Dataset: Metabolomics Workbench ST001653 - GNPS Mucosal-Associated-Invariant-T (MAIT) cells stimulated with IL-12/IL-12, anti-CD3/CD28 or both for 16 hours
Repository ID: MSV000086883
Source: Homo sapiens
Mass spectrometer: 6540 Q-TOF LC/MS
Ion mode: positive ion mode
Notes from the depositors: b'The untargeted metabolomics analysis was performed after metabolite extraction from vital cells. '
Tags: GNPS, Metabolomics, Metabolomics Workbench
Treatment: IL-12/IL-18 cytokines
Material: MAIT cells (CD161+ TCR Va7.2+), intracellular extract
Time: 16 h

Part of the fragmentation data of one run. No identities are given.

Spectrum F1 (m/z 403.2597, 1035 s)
[80.9465,12]
[90.9745,24]
[111.0420,13]
[122.0340,21]
[123.0402,34]
[127.0342,21]
[130.0034,12]
[145.0475,15]
[162.9936,11]
[182.9208,7]
[202.9343,7]
[245.0906,7]
[247.1661,7]
[253.0596,9]
[322.1836,7]
[335.0977,7]
[389.2115,9]
[403.2593,100]

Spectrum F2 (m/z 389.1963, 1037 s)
[80.9473,5]
[85.0635,5]
[85.0886,4]
[88.9958,2]
[96.0191,3]
[101.0615,5]
[106.9515,2]
[112.9916,5]
[119.0439,4]
[145.0282,2]
[155.0669,3]
[186.9013,2]
[214.9112,2]
[245.1160,2]
[274.0302,3]
[296.9173,3]
[373.1790,2]
[389.1926,100]

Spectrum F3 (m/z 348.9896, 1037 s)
[80.9481,47]
[87.0436,52]
[89.0612,100]
[90.9746,56]
[139.0179,40]
[182.9260,40]
[195.1196,32]
[214.8947,45]
[245.0475,31]
[247.1606,56]
[248.1647,52]
[259.0408,31]
[259.1164,45]
[265.1441,56]
[272.9821,81]
[274.1746,37]
[291.1566,48]
[311.2173,51]

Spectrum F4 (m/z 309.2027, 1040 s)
[72.0375,6]
[81.1118,8]
[90.9751,11]
[95.0464,5]
[101.0595,26]
[122.0220,33]
[123.0395,14]
[151.1118,23]
[175.1470,7]
[179.0245,33]
[193.0688,24]
[199.0045,20]
[225.1098,18]
[239.1617,13]
[245.1508,100]
[252.0983,16]
[252.8990,5]
[277.1734,16]

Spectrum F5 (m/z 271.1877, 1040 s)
[62.9808,4]
[69.0676,32]
[69.0836,5]
[104.0705,27]
[104.0971,3]
[191.0003,12]
[209.7857,7]
[212.2354,14]
[246.9178,6]
[246.9407,2]
[256.2635,50]
[271.1878,100]

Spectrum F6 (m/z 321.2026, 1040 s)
[122.0966,17]
[151.1404,7]
[162.0909,21]
[162.9449,5]
[179.0137,17]
[193.0815,13]
[209.1144,7]
[245.0344,1]
[273.1666,16]
[273.2355,1]
[277.0911,31]
[277.1832,1]
[283.9308,2]
[291.1569,3]
[291.7406,3]
[304.1938,12]
[304.2336,2]
[321.2027,100]

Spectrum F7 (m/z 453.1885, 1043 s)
[114.0075,38]
[127.0147,28]
[147.1013,41]
[155.0653,29]
[187.0359,29]
[191.1026,29]
[199.0905,24]
[202.0932,21]
[248.8754,22]
[268.9426,21]
[334.2299,21]
[335.0956,37]
[383.1019,25]
[406.1710,100]
[417.2402,43]
[426.1473,27]
[435.2327,56]
[453.1915,49]

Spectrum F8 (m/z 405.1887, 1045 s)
[73.0643,6]
[81.0270,3]
[82.9436,6]
[83.0481,3]
[89.0595,6]
[90.9761,4]
[98.9194,5]
[101.0570,6]
[123.0421,4]
[177.1182,4]
[191.0996,5]
[266.1223,5]
[305.1689,4]
[329.9568,5]
[347.1762,4]
[371.2189,5]
[375.2137,6]
[405.1887,100]

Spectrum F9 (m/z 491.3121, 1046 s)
[82.9425,4]
[90.9766,13]
[115.0767,8]
[162.1023,4]
[201.1139,3]
[206.1010,4]
[269.1060,4]
[288.9199,9]
[338.1783,8]
[339.1177,3]
[354.8153,3]
[355.1490,3]
[362.1910,3]
[404.7954,3]
[413.2255,4]
[413.7531,3]
[459.2558,6]
[491.3177,100]

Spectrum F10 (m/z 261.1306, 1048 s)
[62.9813,12]
[69.0720,1]
[80.0511,11]
[127.0073,6]
[147.1255,1]
[241.8900,1]
[243.1806,3]
[245.1153,7]
[245.1626,1]
[261.1308,100]

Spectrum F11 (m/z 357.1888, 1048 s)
[80.9464,9]
[86.0936,23]
[90.9760,39]
[197.0758,29]
[213.0452,20]
[213.0799,2]
[219.0677,34]
[219.1086,3]
[291.9696,26]
[292.0167,3]
[293.1683,14]
[325.1998,16]
[327.1420,7]
[327.2625,17]
[327.3244,2]
[346.6995,5]
[355.3185,2]
[357.1862,100]

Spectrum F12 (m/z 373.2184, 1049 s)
[83.0838,20]
[90.9770,35]
[195.1211,12]
[226.2159,12]
[241.0500,5]
[243.8986,7]
[263.2981,4]
[270.2435,5]
[271.1387,38]
[301.1776,4]
[316.1581,10]
[327.2108,30]
[334.1326,7]
[334.1684,10]
[341.3568,10]
[344.4109,5]
[357.2361,9]
[373.2203,100]

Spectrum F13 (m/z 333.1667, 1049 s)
[62.9822,16]
[90.9748,15]
[121.0986,18]
[133.0592,14]
[139.0342,18]
[156.9644,11]
[158.9635,14]
[181.0848,25]
[203.0994,37]
[205.1160,11]
[265.0945,9]
[273.1182,8]
[275.1560,11]
[277.1066,12]
[302.1052,10]
[303.1952,15]
[315.1531,13]
[333.1643,100]

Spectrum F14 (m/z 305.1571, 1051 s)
[73.9278,1]
[73.9714,1]
[85.8805,1]
[134.0979,16]
[134.1646,1]
[157.8951,1]
[168.1100,4]
[185.8901,9]
[185.9270,1]
[185.9821,1]
[220.1553,5]
[249.1776,9]
[287.0645,1]
[305.1562,100]

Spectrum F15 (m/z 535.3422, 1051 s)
[80.9456,5]
[107.0478,5]
[191.1263,11]
[193.0808,4]
[193.1208,9]
[247.9009,6]
[263.1599,9]
[265.1418,4]
[276.9100,5]
[346.8379,4]
[352.7472,9]
[394.1941,5]
[429.0378,5]
[442.8790,5]
[462.7091,6]
[469.1096,4]
[482.2566,8]
[535.3417,100]

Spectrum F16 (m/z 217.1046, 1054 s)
[80.9465,17]
[81.0714,39]
[81.1135,2]
[93.9746,36]
[104.0619,53]
[104.1021,2]
[120.0805,67]
[120.1150,7]
[120.1423,3]
[136.0750,87]
[142.1185,6]
[217.1022,100]

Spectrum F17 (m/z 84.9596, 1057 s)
[72.8904,100]

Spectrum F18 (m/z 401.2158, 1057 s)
[80.9471,9]
[90.9764,13]
[112.0852,4]
[142.1249,22]
[157.1019,12]
[162.9466,11]
[172.1067,9]
[202.0849,9]
[217.2332,5]
[220.9313,13]
[240.2295,13]
[275.1572,4]
[301.1346,13]
[335.1150,7]
[357.1851,12]
[357.2095,5]
[386.2562,6]
[401.2147,100]

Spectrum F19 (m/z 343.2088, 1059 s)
[109.1004,2]
[183.1744,3]
[240.2319,100]
[241.2351,18]
[343.2080,50]

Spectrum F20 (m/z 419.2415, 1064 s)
[90.9743,1]
[103.0394,1]
[158.9614,1]
[185.1351,1]
[191.1466,1]
[195.0971,1]
[223.1199,1]
[274.9359,1]
[303.1542,1]
[362.9120,1]
[381.2371,1]
[403.2618,1]
[415.2232,1]
[419.2401,100]

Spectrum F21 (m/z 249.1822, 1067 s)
[84.9589,17]
[84.9766,3]
[87.0426,25]
[110.9685,9]
[178.8810,20]
[178.9235,3]
[191.2246,18]
[231.1365,18]
[249.1820,100]

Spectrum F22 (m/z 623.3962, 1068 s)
[117.0893,4]
[211.0939,4]
[216.9233,2]
[288.9203,5]
[294.2380,5]
[381.0587,8]
[412.7799,3]
[420.8848,5]
[431.7331,3]
[473.2894,3]
[488.9332,7]
[538.1644,4]
[549.3347,3]
[558.0750,2]
[577.8843,4]
[584.2165,2]
[589.8549,4]
[623.3945,100]

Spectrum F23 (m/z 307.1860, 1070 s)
[83.0486,36]
[84.9576,12]
[90.9748,33]
[93.0694,59]
[97.0306,21]
[114.9956,42]
[123.0383,27]
[137.9643,29]
[153.0494,59]
[160.9090,30]
[170.1156,17]
[221.1082,16]
[247.0901,30]
[249.1816,64]
[278.1789,17]
[278.2114,58]
[291.1118,21]
[307.1823,100]

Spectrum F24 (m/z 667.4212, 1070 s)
[67.0996,3]
[101.0583,7]
[216.9177,8]
[243.0615,7]
[265.9608,3]
[335.9151,3]
[342.9279,3]
[414.7952,3]
[421.8411,3]
[425.1005,5]
[475.0141,3]
[486.7290,3]
[531.1638,4]
[548.7055,3]
[554.6595,3]
[567.8024,4]
[620.3007,5]
[667.4235,100]

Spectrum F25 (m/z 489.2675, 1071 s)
[73.0287,3]
[81.0314,5]
[89.0568,4]
[214.0785,2]
[216.9206,3]
[219.0991,3]
[259.1103,4]
[259.1290,3]
[270.1361,3]
[288.9241,6]
[295.1472,3]
[356.1524,2]
[359.0759,3]
[389.1947,3]
[396.8177,2]
[435.2470,2]
[443.1418,2]
[489.2638,100]

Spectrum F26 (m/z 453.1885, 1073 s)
[72.0416,8]
[123.0392,5]
[124.9997,9]
[135.0758,9]
[137.0562,7]
[184.8988,5]
[231.1275,8]
[235.0923,6]
[245.1338,6]
[267.2028,4]
[275.1179,11]
[337.2201,5]
[340.1525,6]
[373.2390,8]
[392.2049,7]
[411.7263,7]
[423.2784,5]
[453.1857,100]

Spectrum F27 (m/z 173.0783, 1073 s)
[68.9835,15]
[77.0367,26]
[88.0116,13]
[100.9294,13]
[146.0830,100]
[146.1271,4]
[173.0797,11]

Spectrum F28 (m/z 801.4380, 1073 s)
[88.0605,4]
[120.0025,9]
[158.9656,13]
[226.9492,11]
[256.9594,13]
[288.1290,4]
[294.2369,5]
[337.2115,6]
[389.1909,33]
[399.1067,8]
[539.0695,6]
[540.8073,5]
[570.3195,8]
[606.9568,6]
[610.7606,7]
[620.0676,5]
[751.0173,5]
[801.4387,100]

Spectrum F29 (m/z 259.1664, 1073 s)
[74.0596,63]
[74.0833,8]
[158.1501,65]
[175.0961,6]
[179.8804,64]
[185.0794,42]
[185.1054,9]
[210.0649,41]
[214.2177,66]
[214.2587,15]
[216.1113,9]
[259.1674,100]

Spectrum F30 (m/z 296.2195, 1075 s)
[62.0721,1]
[80.9467,10]
[85.0636,5]
[101.0606,6]
[109.0494,10]
[113.1351,6]
[124.9878,6]
[140.9986,9]
[151.9675,7]
[156.9787,7]
[189.9775,8]
[215.8720,5]
[240.1294,10]
[264.1938,19]
[265.1369,1]
[266.2754,6]
[288.7527,2]
[296.2206,100]

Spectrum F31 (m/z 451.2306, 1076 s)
[68.0226,77]
[80.9472,20]
[98.0342,100]
[99.0370,17]
[107.9666,18]
[110.0337,13]
[111.0411,13]
[127.0367,17]
[128.0405,14]
[138.0627,18]
[141.0528,30]
[156.0700,19]
[177.0881,18]
[198.0856,48]
[231.0970,18]
[274.1139,14]
[277.1748,13]
[390.2011,39]

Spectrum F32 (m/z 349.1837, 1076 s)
[74.0581,7]
[80.9477,3]
[90.9743,5]
[98.9169,2]
[123.0395,8]
[123.0614,2]
[126.0973,9]
[136.0885,4]
[137.0958,5]
[151.0923,1]
[162.1685,1]
[193.0823,2]
[200.8261,5]
[221.0862,1]
[272.9743,4]
[291.1538,3]
[318.6720,3]
[349.1824,100]

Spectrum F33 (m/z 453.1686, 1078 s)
[68.0210,2]
[89.0583,3]
[95.0838,2]
[113.0633,2]
[141.0520,1]
[157.0172,1]
[171.1353,5]
[197.0750,1]
[206.9587,1]
[251.1261,2]
[251.9053,3]
[264.0843,1]
[265.1411,1]
[319.1133,1]
[362.1859,1]
[397.1099,1]
[435.1746,2]
[453.1696,100]

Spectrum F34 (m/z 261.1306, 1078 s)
[72.0437,21]
[72.0662,2]
[84.9594,11]
[95.0840,2]
[105.0323,10]
[109.0853,11]
[112.0381,19]
[126.9470,14]
[143.0729,10]
[143.1023,1]
[175.1084,5]
[179.0926,3]
[179.1149,1]
[188.9142,8]
[221.1474,3]
[233.0778,5]
[247.9696,2]
[261.1313,100]

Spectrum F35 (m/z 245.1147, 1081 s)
[91.0508,100]
[91.0699,14]
[110.9765,91]
[111.0063,7]
[124.9896,22]
[125.0056,4]
[135.0777,76]
[135.1022,10]
[145.0002,41]
[145.0183,63]
[147.1183,16]
[160.9923,69]
[175.8498,36]
[215.0663,71]
[228.0294,16]
[233.0684,69]
[245.1157,69]

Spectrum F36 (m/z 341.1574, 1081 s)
[62.9811,34]
[71.0860,37]
[83.0864,38]
[89.0586,35]
[90.9768,50]
[119.0842,20]
[139.1103,17]
[148.0189,32]
[156.1446,21]
[175.1145,12]
[177.1244,16]
[216.8691,12]
[225.8446,15]
[240.2308,100]
[285.0901,32]
[305.1241,15]
[311.1176,22]
[341.1532,20]

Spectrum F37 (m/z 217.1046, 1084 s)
[82.9448,19]
[82.9648,4]
[82.9836,2]
[98.9151,6]
[103.0934,26]
[136.9301,81]
[136.9643,5]
[152.9937,3]
[156.8680,14]
[158.1514,88]
[160.9842,19]
[217.1053,100]

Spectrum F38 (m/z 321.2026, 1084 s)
[85.9971,9]
[109.1011,2]
[109.9962,3]
[113.0587,17]
[113.0786,3]
[113.1055,2]
[123.0410,14]
[123.0735,1]
[133.1458,9]
[142.0760,5]
[163.1148,9]
[201.1294,17]
[201.1891,1]
[209.1764,1]
[261.1039,9]
[291.1561,5]
[306.2145,4]
[321.2049,100]

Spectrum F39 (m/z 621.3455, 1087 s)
[90.0856,1]
[144.1287,1]
[167.9832,1]
[305.1297,1]
[315.1758,2]
[351.3667,1]
[359.8859,1]
[424.8344,1]
[451.2125,1]
[487.1194,2]
[504.7438,2]
[565.2197,1]
[586.8265,2]
[587.8175,1]
[594.3577,1]
[600.9861,3]
[606.1515,1]
[621.3444,100]

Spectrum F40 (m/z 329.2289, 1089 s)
[80.9502,2]
[82.9794,11]
[97.0635,47]
[164.8732,9]
[194.9352,10]
[196.8792,9]
[202.0752,5]
[202.1022,2]
[207.0675,18]
[262.8284,23]
[262.8784,2]
[267.0869,4]
[268.2579,14]
[269.2612,17]
[273.1413,17]
[284.2000,12]
[299.1562,18]
[329.2298,100]

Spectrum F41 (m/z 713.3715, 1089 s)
[241.1752,6]
[272.9371,3]
[291.1591,2]
[349.9719,5]
[365.2763,3]
[395.1367,2]
[408.8502,3]
[436.9665,5]
[443.8501,6]
[443.9796,10]
[510.8034,4]
[511.7587,6]
[511.8424,7]
[531.7696,8]
[576.8302,3]
[645.3690,4]
[680.2382,8]
[713.3702,100]

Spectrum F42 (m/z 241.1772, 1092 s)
[92.9077,48]
[95.0893,91]
[95.1093,15]
[95.1260,9]
[111.1150,47]
[111.1492,6]
[121.8838,100]
[121.9330,7]
[122.8622,8]
[181.9137,86]
[187.1294,93]
[226.2153,15]

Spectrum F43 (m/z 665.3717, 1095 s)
[163.0947,1]
[163.1116,1]
[219.1552,1]
[387.0777,2]
[417.2198,3]
[426.8930,1]
[433.8189,1]
[460.8614,1]
[489.2652,2]
[495.2387,1]
[502.7929,2]
[513.2244,2]
[533.2925,2]
[579.3268,2]
[607.3644,6]
[607.7247,1]
[638.3781,2]
[665.3724,100]

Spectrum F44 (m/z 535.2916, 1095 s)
[123.0398,4]
[193.0578,3]
[193.0817,10]
[246.9468,5]
[259.0883,7]
[279.8957,3]
[285.1393,3]
[310.1747,4]
[321.1882,4]
[386.3583,3]
[421.8290,5]
[502.8125,3]
[505.7983,3]
[506.3105,3]
[514.2809,5]
[514.7899,5]
[520.3045,4]
[535.2911,100]

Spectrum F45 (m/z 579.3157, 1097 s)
[83.0841,6]
[85.9960,2]
[140.0641,3]
[216.9274,4]
[226.9492,4]
[239.9644,4]
[278.8903,4]
[288.9214,8]
[326.9406,4]
[333.1635,5]
[365.2110,4]
[428.7362,4]
[453.1948,3]
[511.0015,3]
[535.2962,4]
[550.3140,3]
[551.3358,9]
[579.3167,100]

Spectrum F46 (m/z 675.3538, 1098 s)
[98.9164,3]
[111.0042,3]
[145.1202,11]
[171.1342,5]
[229.1410,4]
[255.1163,3]
[288.9163,5]
[336.9255,6]
[419.2754,7]
[456.8069,5]
[472.8016,3]
[503.2391,3]
[602.4252,3]
[607.3639,100]
[608.3688,33]
[609.3746,13]
[629.9848,3]
[639.3011,6]

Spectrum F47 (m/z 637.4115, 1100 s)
[89.0618,4]
[218.0490,3]
[223.0896,4]
[230.8886,3]
[288.9182,2]
[334.8332,3]
[337.2328,5]
[369.2187,4]
[433.8587,4]
[435.9252,3]
[462.7929,4]
[495.2679,3]
[498.1776,3]
[532.2614,3]
[558.3325,8]
[604.2980,4]
[608.3397,5]
[637.4110,100]

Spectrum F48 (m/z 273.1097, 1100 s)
[62.9800,100]
[63.0007,9]
[63.0630,66]
[65.0798,15]
[80.9482,33]
[82.9455,96]
[87.0415,82]
[88.0751,61]
[89.9573,11]
[90.9762,60]
[114.8962,23]
[117.9132,15]
[139.1320,16]
[164.8723,65]
[164.8975,10]
[238.1451,78]
[261.1349,12]
[264.9378,14]

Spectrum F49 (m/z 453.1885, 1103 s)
[82.9428,2]
[89.0575,2]
[97.0652,3]
[120.9836,2]
[147.1109,5]
[180.9530,2]
[197.0778,3]
[251.1584,3]
[287.8923,4]
[303.1564,4]
[328.3575,4]
[346.8765,2]
[379.2061,3]
[410.7365,3]
[411.7989,3]
[446.0328,2]
[450.7168,2]
[453.1874,100]

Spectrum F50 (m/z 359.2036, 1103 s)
[90.9744,100]
[160.8613,15]
[168.0349,50]
[179.0677,37]
[262.1037,19]
[277.1402,13]
[278.7857,17]
[281.1068,22]
[286.9268,27]
[291.1882,43]
[303.0670,12]
[327.2170,37]
[344.2231,88]
[351.3471,12]

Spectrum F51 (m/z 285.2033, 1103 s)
[68.0391,2]
[88.0757,19]
[99.0788,15]
[106.0861,1]
[107.0290,2]
[110.0975,3]
[128.0389,24]
[139.0720,14]
[177.0715,2]
[183.0760,26]
[197.0762,9]
[202.9092,2]
[226.2153,41]
[226.2780,2]
[240.2656,4]
[246.1821,8]
[250.1976,2]
[285.2030,100]

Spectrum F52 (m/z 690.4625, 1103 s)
[89.0601,21]
[90.0628,3]
[127.1098,3]
[133.0852,15]
[134.0881,4]
[171.1377,100]
[172.1417,12]
[177.1108,3]
[249.1659,2]
[277.1960,2]
[309.1882,3]
[353.2131,2]
[592.3198,2]
[658.8439,3]
[673.4317,15]
[674.4351,3]
[675.4272,2]
[690.4618,24]

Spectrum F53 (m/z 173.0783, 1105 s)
[96.9604,80]
[97.0041,6]
[115.0554,61]
[133.9275,13]
[146.0825,100]
[160.1105,6]

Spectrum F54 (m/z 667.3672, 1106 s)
[184.8898,7]
[260.1281,9]
[278.8961,4]
[328.9162,6]
[341.2906,3]
[393.1920,7]
[413.0424,5]
[466.7606,6]
[514.2403,4]
[541.2515,6]
[556.7621,5]
[564.3409,5]
[564.7048,4]
[584.2530,6]
[601.2691,8]
[607.3707,6]
[631.3843,4]
[667.3683,100]

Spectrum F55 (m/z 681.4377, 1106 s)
[103.0379,6]
[137.0566,2]
[287.0761,2]
[288.9210,3]
[319.1424,3]
[400.4074,2]
[409.0502,2]
[430.8667,2]
[479.8570,3]
[488.8153,5]
[550.7933,6]
[564.3726,4]
[567.3114,2]
[592.3900,3]
[615.6993,2]
[631.3605,5]
[660.8522,8]
[681.4380,100]

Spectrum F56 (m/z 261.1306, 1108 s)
[64.9775,5]
[83.9462,2]
[89.1147,1]
[113.0938,2]
[162.9048,5]
[171.1207,4]
[180.9815,13]
[181.0178,1]
[181.0424,1]
[189.1458,6]
[218.1477,10]
[261.1307,100]

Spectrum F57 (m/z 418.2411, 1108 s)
[103.0742,38]
[109.0261,70]
[127.0352,37]
[143.0673,44]
[169.0458,51]
[200.0643,25]
[227.1233,26]
[233.1230,23]
[241.1728,24]
[242.1557,35]
[294.1652,29]
[301.1718,31]
[320.1882,34]
[334.1353,23]
[361.1575,30]
[376.1850,100]
[382.7777,23]
[403.2059,54]

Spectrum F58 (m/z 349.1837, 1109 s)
[64.9763,18]
[66.0049,10]
[89.0587,10]
[96.9181,8]
[109.0991,22]
[125.1660,3]
[128.9532,18]
[145.0627,16]
[151.0963,15]
[186.9100,9]
[191.0639,5]
[200.9942,12]
[215.1380,10]
[241.8954,7]
[242.2520,7]
[318.1749,4]
[320.2225,5]
[349.1815,100]

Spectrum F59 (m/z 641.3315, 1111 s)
[73.0278,11]
[80.9476,17]
[89.0624,9]
[132.1086,7]
[139.0140,9]
[174.9902,8]
[177.1093,11]
[201.1105,30]
[220.9351,16]
[275.0971,14]
[327.0829,14]
[422.9311,7]
[446.8139,10]
[463.2166,11]
[549.3015,9]
[574.9539,8]
[576.2834,7]
[641.3288,100]

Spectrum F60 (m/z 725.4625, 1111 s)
[96.9267,11]
[209.1050,9]
[235.0932,11]
[297.2343,6]
[304.0647,12]
[328.8663,10]
[362.9210,5]
[456.8346,6]
[494.8434,5]
[495.7153,8]
[531.1418,10]
[543.7824,4]
[602.7531,7]
[642.7010,4]
[667.4918,4]
[688.6439,6]
[713.7824,8]
[725.4615,100]
